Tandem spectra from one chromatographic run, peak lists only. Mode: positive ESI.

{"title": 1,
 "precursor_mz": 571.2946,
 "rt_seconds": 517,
 "mz_array": [112.073,113.079,115.052,135.043,143.048,171.042,201.055,202.059,203.057,203.073,286.140,286.150,287.151,288.142],
 "intensity_array": [580,238,241,1677,1484,788,9999,908,407,343,4509,3205,1302,289]}

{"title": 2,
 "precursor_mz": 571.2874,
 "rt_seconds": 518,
 "mz_array": [112.075,115.058,135.040,135.045,143.047,171.046,173.061,201.053,201.062,202.052,202.061,286.142,287.142,287.157],
 "intensity_array": [425,288,735,1578,948,1058,380,9999,3562,937,661,6293,1001,296]}

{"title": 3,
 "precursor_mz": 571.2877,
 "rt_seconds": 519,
 "mz_array": [112.074,115.053,135.040,135.047,136.045,143.049,159.041,171.041,173.054,201.054,202.059,286.143,287.139,287.148],
 "intensity_array": [209,383,824,913,246,525,270,558,560,9999,1527,5327,316,698]}

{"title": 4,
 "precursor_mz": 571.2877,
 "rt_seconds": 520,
 "mz_array": [112.071,115.050,135.041,143.050,151.095,171.044,173.054,201.054,202.056,286.132,286.144,286.154,287.147,287.158],
 "intensity_array": [670,518,2678,1235,372,1546,491,9999,814,1775,1545,738,433,355]}

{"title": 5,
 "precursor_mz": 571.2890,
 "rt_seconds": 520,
 "mz_array": [112.080,115.049,135.037,135.044,143.047,151.099,171.044,173.061,201.054,202.063,271.068,286.123,286.146,287.144],
 "intensity_array": [576,394,868,1058,778,403,1324,608,9999,1433,351,392,4084,665]}

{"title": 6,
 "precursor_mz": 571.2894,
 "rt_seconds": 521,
 "mz_array": [115.049,124.997,135.042,143.041,171.044,201.054,202.053,203.076,286.138,286.152,287.155,297.032,307.097,311.080],
 "intensity_array": [573,718,737,546,784,9999,744,520,1791,1874,704,435,546,533]}

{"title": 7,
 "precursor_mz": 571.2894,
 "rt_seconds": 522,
 "mz_array": [105.025,112.077,143.046,171.042,173.060,201.053,263.067,269.169,286.131,286.141,287.155,309.201,319.089,335.165],
 "intensity_array": [1115,1955,1697,3862,2456,9999,1115,1083,1955,2795,1810,1228,1373,1277]}

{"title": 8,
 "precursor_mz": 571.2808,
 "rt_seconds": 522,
 "mz_array": [135.047,137.064,143.045,151.105,171.052,201.052,204.074,253.086,258.154,286.143,287.148,288.155,430.713,437.211],
 "intensity_array": [1401,1013,1272,1056,1383,9999,3259,1013,1422,3198,1185,1293,1444,1185]}

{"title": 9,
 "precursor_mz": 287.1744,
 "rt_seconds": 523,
 "mz_array": [112.075,115.053,116.057,135.044,136.047,143.049,144.052,151.099,159.044,171.044,172.047,173.060,201.055,202.058],
 "intensity_array": [516,9999,1094,6010,541,5078,590,478,1095,3071,464,1051,7885,1166]}

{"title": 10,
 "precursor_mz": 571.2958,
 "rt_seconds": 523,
 "mz_array": [112.077,115.049,115.058,159.042,185.064,201.043,201.054,201.063,203.066,204.074,205.064,286.140,289.156,303.125],
 "intensity_array": [1886,971,1078,1230,869,1561,9999,2678,3789,1590,935,1608,1164,1164]}

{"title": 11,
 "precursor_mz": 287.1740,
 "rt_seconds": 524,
 "mz_array": [112.074,115.053,116.057,117.068,135.043,136.046,143.049,144.051,159.044,171.044,172.047,173.060,201.054,202.058],
 "intensity_array": [446,9999,1207,489,6537,556,5932,612,934,3322,449,998,7226,1061]}

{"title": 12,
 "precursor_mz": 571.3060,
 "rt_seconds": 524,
 "mz_array": [110.025,135.044,137.062,143.047,151.104,169.066,201.054,203.067,286.143,287.141,288.145,288.159,331.111,388.075],
 "intensity_array": [1377,1214,2229,2464,1975,1377,9999,2885,1250,1255,1620,1293,1286,1305]}

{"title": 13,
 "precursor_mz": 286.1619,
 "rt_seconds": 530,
 "mz_array": [115.053,116.053,116.059,135.043,136.049,143.049,144.050,151.098,159.043,171.044,173.056,173.064,201.054,202.059],
 "intensity_array": [9999,498,639,6801,510,5307,712,619,1127,2866,576,519,8002,884]}

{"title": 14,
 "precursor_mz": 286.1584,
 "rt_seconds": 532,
 "mz_array": [112.074,115.053,116.056,117.069,135.043,136.046,143.049,144.055,151.098,159.045,171.045,173.060,201.054,202.057],
 "intensity_array": [464,9999,1032,488,7865,771,4931,426,649,1002,3027,1200,6908,1236]}

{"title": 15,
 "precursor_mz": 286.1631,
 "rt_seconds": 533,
 "mz_array": [103.056,112.072,115.053,116.057,135.043,136.047,143.048,159.044,171.043,172.043,173.061,201.054,202.053,202.063],
 "intensity_array": [479,627,9999,961,9789,609,5346,1250,3867,518,906,8114,550,610]}

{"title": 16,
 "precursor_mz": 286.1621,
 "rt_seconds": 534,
 "mz_array": [112.075,115.053,116.057,117.068,135.043,136.044,143.049,144.051,159.044,171.045,173.057,173.067,201.054,202.057],
 "intensity_array": [348,9999,1117,582,8852,424,3999,757,1188,3300,427,392,6513,923]}

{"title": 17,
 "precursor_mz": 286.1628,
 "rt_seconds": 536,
 "mz_array": [115.053,116.058,135.044,136.047,138.091,143.050,144.055,159.044,171.043,172.047,173.049,173.058,201.055,202.056],
 "intensity_array": [9999,881,8178,1205,462,4829,470,1099,3476,505,406,482,7411,601]}

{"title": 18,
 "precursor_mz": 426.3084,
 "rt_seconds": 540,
 "mz_array": [106.060,112.072,112.077,115.059,149.060,157.097,175.113,179.089,183.083,185.139,195.112,255.096,380.165,380.179],
 "intensity_array": [3922,3501,6522,3334,4836,9999,4249,3268,3465,3203,6339,3987,6103,7031]}

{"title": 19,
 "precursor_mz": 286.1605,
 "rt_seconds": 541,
 "mz_array": [112.072,115.054,116.055,116.061,117.070,135.044,143.048,145.069,159.044,171.042,173.059,175.067,201.054,202.055],
 "intensity_array": [411,9999,860,802,260,8178,4924,327,1194,3286,1258,314,8046,1077]}

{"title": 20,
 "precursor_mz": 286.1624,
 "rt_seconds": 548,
 "mz_array": [115.052,116.056,135.043,136.047,142.033,143.049,159.041,171.040,171.049,172.046,173.059,199.038,201.054,202.056],
 "intensity_array": [9999,759,7367,747,701,5927,1004,2822,1452,1233,690,670,7323,1562]}

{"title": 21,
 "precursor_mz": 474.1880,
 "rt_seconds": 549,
 "mz_array": [112.073,112.080,135.042,138.131,239.029,256.137,269.149,284.120,298.140,324.116,324.127,325.110,325.129,474.182],
 "intensity_array": [3811,1509,1814,895,989,1023,1035,1035,2015,9999,5673,1454,2097,3152]}

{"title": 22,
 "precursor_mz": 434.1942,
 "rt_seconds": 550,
 "mz_array": [112.074,112.079,133.088,165.082,166.103,171.112,181.061,183.014,189.050,199.037,199.051,200.036,200.042,218.153],
 "intensity_array": [9999,6220,1797,1388,1286,1490,1551,1449,1368,6938,1164,2251,1274,1245]}

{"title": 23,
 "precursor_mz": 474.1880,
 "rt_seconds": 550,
 "mz_array": [112.075,113.080,147.066,164.068,183.058,183.083,198.127,211.053,213.056,254.012,256.135,298.144,324.122,474.182],
 "intensity_array": [1517,747,984,1852,702,792,1222,747,1548,1188,1584,1098,9999,7197]}

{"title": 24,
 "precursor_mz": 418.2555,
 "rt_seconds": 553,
 "mz_array": [109.062,117.069,119.083,128.105,135.044,138.092,145.074,161.060,170.105,187.123,220.047,222.155,241.125,253.118],
 "intensity_array": [973,2195,1742,2737,9999,973,1493,2737,1968,1018,1606,1063,1448,1041]}

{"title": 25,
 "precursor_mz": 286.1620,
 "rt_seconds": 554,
 "mz_array": [112.075,115.054,116.052,116.058,135.043,138.090,143.047,159.040,171.043,171.050,173.058,201.049,201.056,202.052],
 "intensity_array": [606,9135,596,785,9999,447,4411,1060,954,680,1561,2512,7197,820]}

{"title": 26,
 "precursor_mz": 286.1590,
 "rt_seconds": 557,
 "mz_array": [115.044,115.054,116.057,135.043,136.043,138.090,143.048,144.051,151.103,159.043,171.042,173.063,201.056,202.057],
 "intensity_array": [1391,9999,1875,8998,915,1170,6938,1149,654,1350,3674,2008,8495,1771]}

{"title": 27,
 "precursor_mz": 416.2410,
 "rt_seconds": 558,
 "mz_array": [121.036,129.064,131.042,131.050,135.035,135.045,139.002,149.004,149.022,166.119,233.093,258.884,289.091,307.172],
 "intensity_array": [1623,2330,1413,2422,1455,5102,1492,1518,9999,1256,2095,1413,1361,1518]}

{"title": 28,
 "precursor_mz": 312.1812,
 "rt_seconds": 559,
 "mz_array": [103.053,112.073,115.051,131.048,132.045,135.038,135.047,138.087,138.094,141.068,161.059,166.127,169.064,197.063],
 "intensity_array": [4792,602,363,9999,1031,622,384,1048,915,2805,1561,320,2407,390]}

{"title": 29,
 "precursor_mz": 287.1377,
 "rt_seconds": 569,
 "mz_array": [112.070,115.052,116.053,117.058,135.044,136.048,138.086,143.042,143.049,151.096,159.042,171.043,201.054,202.057],
 "intensity_array": [784,7460,614,783,9999,1996,1000,1042,4475,1238,576,2776,5209,832]}

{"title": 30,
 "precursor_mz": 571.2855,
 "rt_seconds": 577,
 "mz_array": [112.075,115.053,135.044,136.047,143.049,151.098,159.046,171.044,173.059,201.055,202.057,203.061,286.143,287.146],
 "intensity_array": [759,502,1720,161,771,209,205,1008,599,9999,1290,153,3222,614]}

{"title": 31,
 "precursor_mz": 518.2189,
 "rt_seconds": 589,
 "mz_array": [112.076,115.054,135.043,136.048,143.049,151.099,159.043,171.045,173.062,201.055,202.059,286.143,287.142,287.153],
 "intensity_array": [487,856,1963,399,1157,256,186,1192,660,9999,1120,1452,243,269]}

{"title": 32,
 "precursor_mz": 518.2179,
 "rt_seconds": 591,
 "mz_array": [112.074,115.055,135.037,135.044,143.049,144.054,159.046,171.042,173.062,201.055,202.053,202.062,286.131,286.147],
 "intensity_array": [954,670,655,2021,1777,523,716,879,736,9999,903,759,464,1907]}

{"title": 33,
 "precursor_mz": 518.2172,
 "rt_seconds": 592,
 "mz_array": [104.106,112.074,115.055,135.044,143.047,164.107,171.041,171.048,173.060,201.053,202.060,286.138,286.147,287.141],
 "intensity_array": [437,1553,443,3823,744,600,845,682,597,9999,792,695,1108,721]}

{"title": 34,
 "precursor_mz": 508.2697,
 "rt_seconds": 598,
 "mz_array": [105.038,105.071,135.045,140.102,149.023,155.094,187.077,199.154,215.065,252.063,256.112,307.115,358.186,358.214],
 "intensity_array": [1345,1390,9999,1196,1678,701,1379,954,897,666,644,655,1231,822]}

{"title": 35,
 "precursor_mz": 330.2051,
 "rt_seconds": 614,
 "mz_array": [131.049,135.044,136.050,157.066,161.057,161.069,171.076,171.114,187.074,199.114,229.117,229.133,230.124,240.271],
 "intensity_array": [3276,9999,536,471,1681,1082,545,1012,830,2073,3147,1225,529,464]}

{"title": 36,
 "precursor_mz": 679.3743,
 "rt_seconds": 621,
 "mz_array": [112.075,131.035,131.046,136.074,161.056,164.109,173.054,179.130,230.121,256.102,340.187,340.205,341.198,521.116],
 "intensity_array": [9999,740,5122,1069,1411,973,876,7665,767,1576,4863,1432,942,850]}

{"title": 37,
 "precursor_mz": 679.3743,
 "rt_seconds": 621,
 "mz_array": [112.075,131.048,132.046,135.046,161.058,179.130,245.049,249.066,255.102,305.230,340.171,340.191,340.209,341.194],
 "intensity_array": [6611,2863,4511,1936,4304,5624,1792,1504,2059,1525,1604,9999,1514,6879]}

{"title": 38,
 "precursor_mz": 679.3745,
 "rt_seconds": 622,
 "mz_array": [112.074,131.042,131.051,135.046,161.055,179.132,186.067,227.104,247.075,334.149,340.174,340.193,341.184,355.116],
 "intensity_array": [6747,1577,3286,3349,1902,6977,1461,3942,1484,1415,4707,9999,3547,1531]}

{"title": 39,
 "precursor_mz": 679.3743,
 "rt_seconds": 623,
 "mz_array": [112.072,113.073,131.051,161.064,179.129,197.062,218.147,255.094,286.143,329.183,340.179,340.197,341.107,341.198],
 "intensity_array": [9999,2043,3010,4731,5253,1827,2607,1532,1990,2741,6181,5029,1532,4626]}

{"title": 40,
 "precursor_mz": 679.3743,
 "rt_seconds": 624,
 "mz_array": [107.082,112.069,112.074,135.040,147.048,149.018,149.026,179.133,202.097,212.076,227.109,324.195,340.195,341.194],
 "intensity_array": [1603,4431,9999,1343,1720,1390,1532,3227,1461,1343,4155,1578,3156,6196]}

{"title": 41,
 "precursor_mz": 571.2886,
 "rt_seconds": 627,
 "mz_array": [110.023,112.075,135.042,164.104,166.085,167.089,168.092,171.044,175.034,192.101,201.049,201.057,286.143,287.144],
 "intensity_array": [456,325,426,439,9999,1288,112,108,268,355,848,1146,499,214]}

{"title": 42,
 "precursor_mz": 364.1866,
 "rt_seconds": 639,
 "mz_array": [105.069,110.976,113.078,131.089,140.111,144.051,169.068,179.049,196.027,209.119,245.008,253.079,255.086,364.185],
 "intensity_array": [1345,1775,1402,3379,1460,1632,2462,1804,1432,1603,2376,1689,2776,9999]}

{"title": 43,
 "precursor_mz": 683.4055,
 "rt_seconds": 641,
 "mz_array": [112.075,131.053,135.043,136.044,136.050,161.058,171.112,175.038,199.106,199.114,229.121,230.129,342.207,343.210],
 "intensity_array": [1357,352,7123,478,486,1698,327,377,887,424,5771,332,9999,1715]}

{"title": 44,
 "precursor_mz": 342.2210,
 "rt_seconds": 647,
 "mz_array": [103.053,112.075,131.049,135.043,136.046,138.090,145.063,149.060,157.063,161.059,171.115,187.075,199.111,229.122],
 "intensity_array": [835,1267,2374,9999,1123,1070,333,323,740,1871,459,850,1224,2607]}

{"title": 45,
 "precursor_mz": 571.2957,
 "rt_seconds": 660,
 "mz_array": [110.022,112.074,135.042,143.048,166.085,167.088,185.059,201.045,201.055,225.053,251.174,252.178,286.143,331.093],
 "intensity_array": [853,1398,1645,410,9999,804,557,675,1474,377,4492,781,1129,367]}

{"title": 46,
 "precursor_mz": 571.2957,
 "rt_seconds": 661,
 "mz_array": [110.022,112.074,135.043,166.085,167.088,168.100,201.057,225.049,227.066,251.176,252.182,286.147,373.114,486.186],
 "intensity_array": [451,1842,2448,9999,1095,454,2644,408,304,2678,317,785,444,347]}

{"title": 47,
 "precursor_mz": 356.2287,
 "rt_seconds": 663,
 "mz_array": [103.053,105.070,117.069,129.068,131.048,133.101,135.043,135.116,136.046,145.063,157.065,161.059,175.075,185.093],
 "intensity_array": [1238,284,357,316,2308,321,9999,574,950,287,337,466,286,307]}

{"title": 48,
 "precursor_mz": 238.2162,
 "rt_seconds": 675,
 "mz_array": [107.086,110.094,112.073,115.044,135.104,135.112,136.074,138.090,139.095,140.108,153.122,165.069,166.064,167.088],
 "intensity_array": [1960,670,3684,595,769,831,682,9999,2717,715,1562,608,818,670]}

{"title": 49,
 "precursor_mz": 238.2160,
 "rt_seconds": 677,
 "mz_array": [107.088,108.086,109.103,112.073,124.072,131.019,135.035,138.073,138.086,153.120,157.100,159.018,165.052,238.215],
 "intensity_array": [3913,2379,1330,2961,1048,1457,1432,1893,9999,2353,1688,1074,1534,9936]}

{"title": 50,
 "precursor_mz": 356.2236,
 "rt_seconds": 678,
 "mz_array": [103.054,105.067,107.049,123.042,124.063,131.047,135.043,135.112,136.047,145.058,145.066,149.061,152.106,173.062],
 "intensity_array": [915,821,722,1438,454,1605,9999,529,817,636,734,448,492,771]}

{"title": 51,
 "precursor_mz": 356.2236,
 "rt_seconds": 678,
 "mz_array": [110.094,112.073,117.070,131.048,134.091,135.042,135.047,136.047,149.137,161.059,164.077,169.096,184.082,209.101],
 "intensity_array": [546,405,649,2998,668,9999,4956,1664,495,533,417,642,456,642]}

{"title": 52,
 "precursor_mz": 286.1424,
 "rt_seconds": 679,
 "mz_array": [112.075,115.054,116.055,135.044,136.042,138.089,143.047,151.094,171.039,171.048,172.046,173.060,185.054,201.051],
 "intensity_array": [953,7870,364,9999,660,576,4067,404,1169,1065,1137,489,483,7494]}

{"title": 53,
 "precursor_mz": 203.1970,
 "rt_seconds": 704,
 "mz_array": [105.068,107.081,107.087,109.100,116.972,119.083,119.092,133.059,133.102,135.114,144.054,145.107,147.106,147.114],
 "intensity_array": [7040,2356,4013,4970,1986,9936,2309,1795,9999,1786,1543,1128,1451,4458]}

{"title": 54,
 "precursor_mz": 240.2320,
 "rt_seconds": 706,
 "mz_array": [111.078,112.076,128.060,130.102,140.096,140.108,140.981,141.097,142.120,147.116,152.056,155.147,156.140,185.057],
 "intensity_array": [5273,5117,3385,3699,3779,3859,4646,3936,9999,4252,7005,3542,4409,4093]}

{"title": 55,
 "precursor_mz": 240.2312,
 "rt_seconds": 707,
 "mz_array": [105.063,111.078,111.102,119.013,119.077,129.068,140.112,154.077,156.974,158.103,159.114,168.078,185.049,240.230],
 "intensity_array": [595,607,1109,712,549,1156,444,1086,759,514,630,911,1412,9999]}

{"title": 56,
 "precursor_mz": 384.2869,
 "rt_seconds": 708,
 "mz_array": [100.036,112.071,135.044,137.091,152.008,156.107,158.975,177.002,187.146,189.023,236.954,260.094,329.079,384.292],
 "intensity_array": [663,605,674,537,709,697,628,560,617,709,605,640,674,9999]}

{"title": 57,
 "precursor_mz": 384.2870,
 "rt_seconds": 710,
 "mz_array": [100.954,107.044,121.090,123.111,133.069,145.080,150.974,156.106,171.040,250.218,279.090,285.810,316.295,384.292],
 "intensity_array": [900,830,998,998,1035,1139,942,914,1027,1294,1518,900,872,9999]}

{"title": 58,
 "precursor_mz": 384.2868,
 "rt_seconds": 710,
 "mz_array": [111.061,132.056,140.146,166.121,185.129,186.054,196.009,209.120,211.072,215.184,239.063,250.219,282.167,355.173],
 "intensity_array": [9999,8628,9719,6162,6846,5887,6986,7805,5887,6298,8768,7941,8488,7805]}

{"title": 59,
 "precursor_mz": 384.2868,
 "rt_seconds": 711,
 "mz_array": [109.103,124.117,133.101,142.072,156.110,161.009,162.984,175.080,191.124,195.088,232.152,248.000,253.201,326.360],
 "intensity_array": [9999,6791,9009,7284,6664,6664,6294,7654,9009,6664,6172,7532,5923,8395]}

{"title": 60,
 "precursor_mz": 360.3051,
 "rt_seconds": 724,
 "mz_array": [105.068,107.046,107.084,112.074,113.081,119.084,121.100,124.110,133.101,138.091,150.125,154.160,274.217,292.227],
 "intensity_array": [3476,1189,2362,9999,899,1990,1600,1543,1529,2751,1045,1059,951,2138]}

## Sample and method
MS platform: Xevo G2 Q-Tof
Material: plant
Method: positive ion mode, Xevo G2 Q-TOF, C18 LC-MS/MS
Extract: methanol extract
Title: LC-MS/MS data from 337 Medicinal Plants listed in Korean Pharmacopeia
Keywords: Medicinal plants, Korean Pharmacopeia, Specialized Metabolites
